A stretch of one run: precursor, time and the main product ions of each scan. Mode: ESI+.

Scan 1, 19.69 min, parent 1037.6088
strong (>30%): 501.320 502.329 519.328
medium (5-30%): 357.216 483.302 520.336
weak (<5%): 222.116 297.192 313.203 315.185 315.229 331.190 349.203 373.201 375.200 375.247 376.246 459.300 459.389 484.319 503.328 519.539 521.330 521.453

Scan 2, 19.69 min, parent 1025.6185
strong (>30%): 489.319 501.319 502.327 507.328 519.333 520.329
medium (5-30%): 221.077 331.211 350.206 357.199 373.181 459.300 471.304 483.306 484.311 490.323 502.547 503.333 506.373 507.404 508.336 509.335 519.479 521.329
weak (<5%): 179.156 521.391 651.959

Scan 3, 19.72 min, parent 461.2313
strong (>30%): 115.075 303.195 329.174 443.246 444.245
medium (5-30%): 69.068 97.070 116.075 219.064 237.079 330.176 331.207 347.177 348.185 445.242
weak (<5%): 195.108 300.207

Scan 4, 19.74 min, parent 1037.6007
strong (>30%): 501.320 502.325 519.332
medium (5-30%): 221.090 313.179 331.192 349.240 350.199 373.202 375.224 483.323 502.404 520.333 770.572
weak (<5%): 357.213 503.318 613.236

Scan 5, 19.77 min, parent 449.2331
strong (>30%): 431.242
medium (5-30%): 329.172 347.184 432.240
weak (<5%): 103.076 131.047 177.085 219.071 237.073 238.093 303.194 330.179 348.188 418.975 430.214 432.370 433.245

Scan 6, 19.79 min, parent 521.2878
strong (>30%): 95.086 203.068 205.086 221.081 297.186 298.190 313.179 314.180 315.188 331.186 357.205
medium (5-30%): 109.099 113.097 124.118 127.109 135.114 189.089 191.094 206.090 207.067 229.129 231.102 241.163 255.160 257.117 259.126 279.164 287.198 332.199 358.208 373.205 374.198 375.219 376.221 391.209 443.272

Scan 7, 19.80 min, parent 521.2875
strong (>30%): 95.085 205.087 221.081 297.185 298.186 313.179 331.189 357.211 373.198 443.278
medium (5-30%): 109.104 113.095 127.111 189.089 191.070 203.072 206.094 213.122 219.101 222.080 241.127 241.162 243.130 247.101 257.120 287.198 314.184 315.195 316.195 332.195 358.208 374.207 375.214 376.215 391.211 444.283

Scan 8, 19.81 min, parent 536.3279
strong (>30%): 205.082 297.188 357.207 375.217
medium (5-30%): 95.089 113.094 127.112 201.078 203.103 205.141 221.077 227.140 229.118 231.104 233.117 241.164 245.118 255.176 298.195 313.183 315.200 316.197 331.194 332.187 358.212 359.213 373.204 374.190 375.345 376.223 391.206 443.281 459.297 501.330 502.326 503.293

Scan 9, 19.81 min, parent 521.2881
strong (>30%): 95.086 113.095 127.112 205.088 221.080 297.186 298.193 313.180 315.198 331.193 357.206 358.209 373.204 375.215 443.284
medium (5-30%): 109.101 191.074 203.071 206.089 207.065 222.087 229.116 231.105 241.151 247.091 255.137 255.187 257.119 269.190 314.178 332.200 359.216 374.202 376.214 391.208 444.280

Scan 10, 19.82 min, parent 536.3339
strong (>30%): 205.088 297.184 315.197 357.202 375.212
medium (5-30%): 95.085 113.096 127.109 170.121 185.100 206.098 221.081 227.150 229.108 241.123 241.161 255.181 259.135 269.199 270.229 298.187 313.180 316.199 331.186 333.212 358.210 373.198 373.278 375.267 376.223 391.210 443.280 459.318 501.314 502.322 519.326

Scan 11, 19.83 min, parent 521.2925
strong (>30%): 95.086 127.111 205.085 221.081 297.185 298.189 313.183 315.194 331.187 357.204 373.201 375.216 443.274
medium (5-30%): 109.101 113.097 191.070 203.071 206.094 207.067 227.145 229.121 231.103 241.125 245.113 257.119 269.195 271.210 287.197 314.179 316.205 332.195 358.210 374.214 376.228 391.215 444.280

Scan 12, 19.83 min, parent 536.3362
strong (>30%): 205.088 297.184 315.192 357.208 358.212 375.210
medium (5-30%): 95.083 113.096 127.110 191.073 203.101 215.143 219.155 221.075 227.143 229.117 231.106 241.117 241.154 247.098 255.169 279.164 298.184 298.236 313.182 316.198 331.190 357.303 359.204 373.206 376.222 391.211 443.279 501.317 503.293 519.335

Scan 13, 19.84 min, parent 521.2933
strong (>30%): 95.085 205.085 221.080 297.186 313.178 315.199 331.190 357.206 373.198 375.216 443.278
medium (5-30%): 96.090 109.102 113.095 127.113 191.071 203.074 206.085 207.067 222.085 227.145 231.101 241.152 257.115 259.131 269.192 287.199 298.183 314.180 316.198 332.191 358.213 374.202 376.228 391.210 444.282

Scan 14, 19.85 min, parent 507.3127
strong (>30%): 221.080 313.177 331.192
medium (5-30%): 71.085 81.073 95.082 111.116 123.119 141.129 159.134 181.047 203.071 207.068 219.067 222.083 229.079 247.092 257.114 275.123 287.203 314.185 315.173 331.298 332.198 349.198 471.312 471.382 489.316
weak (<5%): 142.143 189.051 233.078 235.096 243.109 333.189 449.728 490.329

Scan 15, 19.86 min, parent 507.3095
strong (>30%): 221.081 313.178 331.188
medium (5-30%): 71.086 89.057 141.127 142.130 159.134 203.073 205.043 207.065 219.067 222.081 245.115 247.096 257.115 275.127 287.201 314.190 332.191 333.200 349.197 471.307 472.310 488.317 489.324
weak (<5%): 69.070 81.070 83.083 123.120 181.048 205.088 217.112 231.126 263.156 332.285

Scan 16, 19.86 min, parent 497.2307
strong (>30%): 479.243 480.247
medium (5-30%): 329.175 443.213
weak (<5%): 91.066 93.071 105.072 133.082 159.046 177.052 219.067 237.067 303.199 331.176 333.121 347.187 348.204 478.226 479.468 480.446 481.242

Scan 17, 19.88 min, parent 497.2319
strong (>30%): 479.243 480.244
medium (5-30%): 329.173 481.239
weak (<5%): 105.068 109.099 133.063 177.057 219.058 231.071 237.070 303.194 303.349 330.190 346.187 347.181 348.194 477.229 478.226 479.495 480.409

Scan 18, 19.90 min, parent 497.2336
strong (>30%): 479.240 480.246
medium (5-30%): 105.067 329.170 347.184 481.248
weak (<5%): 84.087 133.066 177.053 193.093 219.067 237.072 293.863 303.193 330.176 333.118 477.219 478.224 478.288

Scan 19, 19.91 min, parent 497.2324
strong (>30%): 479.241
medium (5-30%): 329.172 480.240 481.252
weak (<5%): 105.073 131.049 133.064 177.054 203.192 205.053 207.057 219.068 221.084 303.193 327.162 330.181 331.187 333.115 347.185 348.178 374.213 477.234 478.199 478.248 479.481

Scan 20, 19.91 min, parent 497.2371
strong (>30%): 479.241 480.238
medium (5-30%): 219.061 329.177 481.259
weak (<5%): 105.069 131.050 177.052 235.062 303.193 333.116 347.183 477.224 478.245 479.450

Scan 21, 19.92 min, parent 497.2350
strong (>30%): 479.244
medium (5-30%): 329.167 478.242 480.245 481.248
weak (<5%): 67.061 131.046 177.054 222.071 288.877 303.197 303.239 329.223 330.169 330.212 331.185 333.122 347.190 349.190 477.208 480.383

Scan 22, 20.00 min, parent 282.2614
strong (>30%): 69.071 71.085 81.069 83.085 86.061 95.086 97.066 97.102 100.075 121.102
medium (5-30%): 67.055 70.072 72.042 72.080 79.054 83.049 85.100 86.096 93.071 107.084 109.102 111.082 111.117 112.115 114.091 123.121 125.096 128.103 135.118 139.110 149.133 156.141 156.172 191.187 240.271 265.243

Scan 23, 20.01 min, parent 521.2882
strong (>30%): 113.096 221.081 313.181 331.190 373.201 443.281
medium (5-30%): 85.101 131.107 203.071 207.067 219.069 222.084 233.083 235.093 247.094 257.116 271.177 275.127 287.201 295.167 314.182 315.181 332.194 374.207 391.211 444.284
weak (<5%): 95.084 229.091 245.116 261.114 285.189 329.181 349.205 392.211 461.292 503.309

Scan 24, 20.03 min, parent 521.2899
strong (>30%): 113.096 221.081 313.179 331.189 373.201 443.279
medium (5-30%): 85.102 95.084 114.098 131.109 203.071 207.065 217.081 222.083 247.100 257.117 271.162 287.202 314.185 332.197 374.203 391.212 392.210 444.279
weak (<5%): 205.086 208.068 219.065 235.096 243.100 243.137 245.115 258.117 275.125 295.170 315.190 461.296

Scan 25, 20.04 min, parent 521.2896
strong (>30%): 113.097 221.080 313.180 331.191 373.201 443.280
medium (5-30%): 85.100 95.086 114.098 131.107 203.069 207.066 219.064 222.083 243.134 247.094 257.114 287.205 295.162 313.285 314.179 332.193 374.208 391.208 392.216 444.278 461.294
weak (<5%): 109.105 201.052 205.084 233.084 243.098 245.113 271.167 315.186 503.299

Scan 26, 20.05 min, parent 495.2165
strong (>30%): 131.049 477.224 478.228
medium (5-30%): 219.062 329.176 347.180 479.260
weak (<5%): 132.050 149.062 237.120 303.191 330.177 330.220 349.099 480.280 495.223

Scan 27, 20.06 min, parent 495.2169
strong (>30%): 131.049 477.226 478.226
medium (5-30%): 329.172
weak (<5%): 69.075 103.054 109.103 132.051 149.060 193.093 219.068 259.093 303.187 303.234 319.072 330.189 346.184 347.193 476.239 477.398 477.439 477.523 479.252 480.222

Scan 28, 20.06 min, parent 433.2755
strong (>30%): 95.086 193.088 303.195
medium (5-30%): 65.045 69.067 109.102 113.094 131.109 177.054 179.076 194.088 217.086 220.108 231.109 301.179 304.196 431.267
weak (<5%): 111.087 163.090 165.046 173.069 176.049 211.115 302.187

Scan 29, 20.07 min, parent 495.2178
strong (>30%): 131.049 477.227 478.229
medium (5-30%): 149.060 329.174 347.183
weak (<5%): 103.052 109.104 132.053 193.086 203.085 219.064 303.197 330.182 348.197 349.095 350.106 475.202 476.216 476.263 476.488 479.232

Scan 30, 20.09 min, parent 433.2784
strong (>30%): 95.086 193.087 303.193 304.197
medium (5-30%): 69.067 96.091 109.099 131.107 177.051 189.064 194.089 219.102 231.102 301.182 302.180 319.201 431.273 431.325
weak (<5%): 67.056 111.115 139.038 147.079 183.101 201.109 205.083 218.084 247.121

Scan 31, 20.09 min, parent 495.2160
strong (>30%): 131.049 477.226 478.228
medium (5-30%): 329.170
weak (<5%): 103.057 132.054 149.060 150.057 178.016 184.879 219.061 220.109 237.072 303.185 330.185 330.243 347.185 349.107 475.237 476.200 477.427 479.231

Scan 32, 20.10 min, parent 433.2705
strong (>30%): 193.085 303.195
medium (5-30%): 67.054 95.086 109.102 131.105 143.112 161.102 175.074 191.068 194.089 206.112 217.090 218.087 231.103 232.100 285.184 301.175 302.172 304.201 431.271
weak (<5%): 81.073 84.084 96.096 207.066

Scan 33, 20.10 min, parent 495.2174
strong (>30%): 131.049 477.228
medium (5-30%): 329.179 478.230
weak (<5%): 103.054 109.104 132.049 149.058 159.037 193.080 219.061 244.215 273.141 303.192 303.248 304.175 327.195 330.183 347.178 349.099 350.105 462.495 475.219 476.216 477.464 479.242 479.322 479.436

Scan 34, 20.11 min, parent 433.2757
strong (>30%): 193.087 303.196
medium (5-30%): 95.086 97.101 109.102 123.116 131.106 147.079 163.030 175.074 194.088 203.098 205.080 217.091 218.092 284.191 285.191 301.177 303.276 303.342 304.202 305.185 319.193 431.275
weak (<5%): 85.102 119.049 185.090

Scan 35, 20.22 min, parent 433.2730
strong (>30%): 193.083 303.194
medium (5-30%): 85.100 95.093 97.099 109.104 113.101 131.111 175.124 177.087 194.085 201.089 217.084 232.096 245.112 285.185 301.183 302.173 304.196 315.176 319.193 431.352

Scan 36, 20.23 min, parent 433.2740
strong (>30%): 193.086 303.194
medium (5-30%): 67.053 95.087 109.100 113.097 131.104 179.063 187.102 194.090 217.082 219.113 231.099 301.184 302.185 304.204 319.187 320.202
weak (<5%): 85.103 121.072 135.112 175.071 205.087 232.125 303.290 327.000 331.270 376.266

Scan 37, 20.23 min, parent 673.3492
strong (>30%): 329.171 359.185 360.191 361.197
medium (5-30%): 69.070 141.072 207.099 231.115 296.175 313.188 327.189 330.176 331.177 362.169 362.212 385.212 627.431 641.335 655.371 656.352 656.443

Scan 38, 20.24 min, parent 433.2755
strong (>30%): 193.085 303.196
medium (5-30%): 85.101 113.095 131.105 175.076 194.095 205.095 301.185 304.199 431.291
weak (<5%): 67.058 69.068 89.059 95.087 109.103 110.105 161.059 174.064 177.085 179.070 218.083 219.100 231.103 245.170 285.177 302.180 305.202 319.182

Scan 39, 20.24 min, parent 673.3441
strong (>30%): 329.173 359.184 360.192 361.198
medium (5-30%): 207.098 229.088 271.202 301.182 313.181 328.167 330.175 331.165 343.193 343.235 361.310 362.213 455.671 641.338 655.344 656.364

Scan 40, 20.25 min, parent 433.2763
strong (>30%): 193.087 303.195
medium (5-30%): 85.102 109.101 113.098 131.108 175.075 205.089 217.084 231.098 285.181 301.178 304.197 431.269
weak (<5%): 75.041 86.101 89.058 133.084 147.116 149.119 175.112 178.058 189.155 194.091 203.053 203.098 217.122 218.089 227.182 283.154 320.204

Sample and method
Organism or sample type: Eremophila papillata
Instrument: micrOTOF-Q II
Preparation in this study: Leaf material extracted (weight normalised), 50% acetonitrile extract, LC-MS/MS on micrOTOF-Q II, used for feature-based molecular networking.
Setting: eremean
Phylogenetic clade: h14
Material: leaf extract
Title: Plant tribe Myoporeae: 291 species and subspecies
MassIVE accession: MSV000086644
